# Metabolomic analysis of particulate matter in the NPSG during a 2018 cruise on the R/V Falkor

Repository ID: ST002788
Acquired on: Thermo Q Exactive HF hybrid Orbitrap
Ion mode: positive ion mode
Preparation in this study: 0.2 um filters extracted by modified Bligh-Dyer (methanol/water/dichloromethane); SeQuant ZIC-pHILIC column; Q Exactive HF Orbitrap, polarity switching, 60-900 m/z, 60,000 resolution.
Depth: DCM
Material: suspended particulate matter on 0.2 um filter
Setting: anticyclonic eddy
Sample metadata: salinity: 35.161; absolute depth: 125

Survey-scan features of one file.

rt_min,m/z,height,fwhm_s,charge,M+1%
16.85,128.954,1.1e6,5,-,-
17.46,199.041,5.9e5,359,-,-
17.47,197.008,1.1e6,360,-,-
17.47,313.000,4.1e5,357,-,-
17.67,123.040,2.5e7,384,1,4
17.67,139.018,5.0e6,384,-,-
17.67,143.048,7.6e5,382,1,6
17.78,128.954,3.8e6,4,-,-
17.78,87.092,1.0e6,4,-,-
17.78,111.092,5.9e5,4,-,-
17.78,97.077,5.1e5,4,-,-
17.97,155.982,4.9e5,354,-,-
17.97,239.021,4.0e5,287,-,-
18.08,97.992,2.9e6,381,-,-
18.08,142.052,6.1e5,383,-,-
18.69,166.046,9.5e5,380,-,-
19.22,128.954,1.1e6,4,-,-
19.24,141.051,5.3e6,382,-,-
19.24,82.014,1.2e6,380,-,-
19.24,100.025,1.1e6,308,1,3
19.24,61.040,6.1e5,427,-,-
19.50,214.090,5.8e5,395,-,-
19.51,151.035,8.0e5,368,-,-
20.01,122.006,3.8e6,29,1,12
20.01,244.935,3.4e5,22,-,-
20.01,219.989,3.2e5,33,-,-
20.03,163.033,8.4e5,31,1,12
20.03,137.984,7.5e5,15,-,-
20.04,136.950,5.0e5,36,-,-
20.06,120.972,4.1e6,41,1,12
20.06,96.958,5.2e5,31,-,-
20.06,284.927,4.6e5,22,1,27
20.10,162.929,9.9e5,41,-,-
20.10,203.956,6.2e5,40,-,-
20.10,161.999,6.2e5,43,-,-
20.15,122.970,5.9e5,22,-,-
20.15,416.870,3.4e5,22,-,-
20.16,272.970,5.1e5,49,-,-
20.18,186.944,8.3e6,50,1,12
20.18,202.922,2.1e6,46,-,-
20.18,293.909,8.2e5,65,-,-
20.18,160.965,3.5e5,33,-,-
20.19,226.936,5.3e6,57,1,12
20.19,252.916,1.3e6,57,1,15
20.27,358.880,4.0e6,69,-,-
20.27,398.872,2.2e6,70,-,-
20.27,424.851,6.5e5,33,-,-
20.27,402.870,3.2e5,12,-,-
20.29,530.815,1.1e6,50,-,-
20.29,308.886,8.7e5,55,-,-
20.30,214.939,3.2e5,43,-,-
20.31,332.901,8.0e5,69,-,-
20.33,292.908,5.9e6,69,-,-
20.33,268.893,1.5e6,57,-,-
20.33,294.905,8.0e5,56,-,-
20.33,359.881,6.6e5,56,-,-
20.40,464.844,2.6e6,68,-,-
20.40,374.857,7.3e5,71,-,-
20.40,440.829,3.0e5,30,-,-
20.42,531.817,3.5e5,59,-,-
20.42,400.870,3.5e5,50,-,-
20.42,129.333,3.2e5,6,-,-
20.45,74.097,1.3e6,4,-,-
20.45,94.546,3.5e5,16,-,-
20.48,360.877,6.2e5,64,-,-
20.48,292.876,2.9e5,39,-,-
20.49,442.863,3.2e5,49,-,-
20.52,74.097,1.2e6,8,-,-
20.54,465.846,4.9e5,65,-,-
20.54,254.932,3.4e5,55,-,-
20.58,676.773,4.4e5,65,1,29
20.60,399.874,4.3e5,52,-,-
20.61,94.546,3.4e5,15,-,-
20.63,129.333,3.2e5,4,-,-
20.64,60.045,2.3e6,134,-,-
20.64,504.837,4.8e5,75,-,-
20.66,62.061,2.0e6,36,-,-
20.66,74.097,1.1e6,43,-,-
20.66,570.810,1.0e6,73,-,-
20.66,372.893,3.7e5,55,-,-
20.69,130.958,2.1e6,38,-,-
20.70,94.546,3.0e5,12,-,-
20.79,120.972,1.7e6,12,-,-
20.81,414.850,4.0e5,73,-,-
20.81,546.795,4.0e5,33,-,-
20.81,94.546,3.5e5,15,-,-
20.86,209.973,5.9e5,66,-,-
20.89,250.892,3.5e6,51,-,-
20.89,356.856,1.7e6,51,-,-
20.89,184.920,1.3e6,51,-,-
20.91,144.927,7.6e6,52,1,1
20.91,396.849,1.5e6,50,-,-
20.91,320.904,7.1e5,84,-,-
20.91,252.890,3.2e5,43,-,-
20.92,480.821,3.7e5,28,-,-
20.97,312.892,6.9e5,48,-,-
20.98,524.820,3.9e5,24,-,-
20.98,224.912,3.1e5,32,-,-
21.00,290.884,3.1e6,50,-,-
21.00,334.874,1.1e6,50,-,-
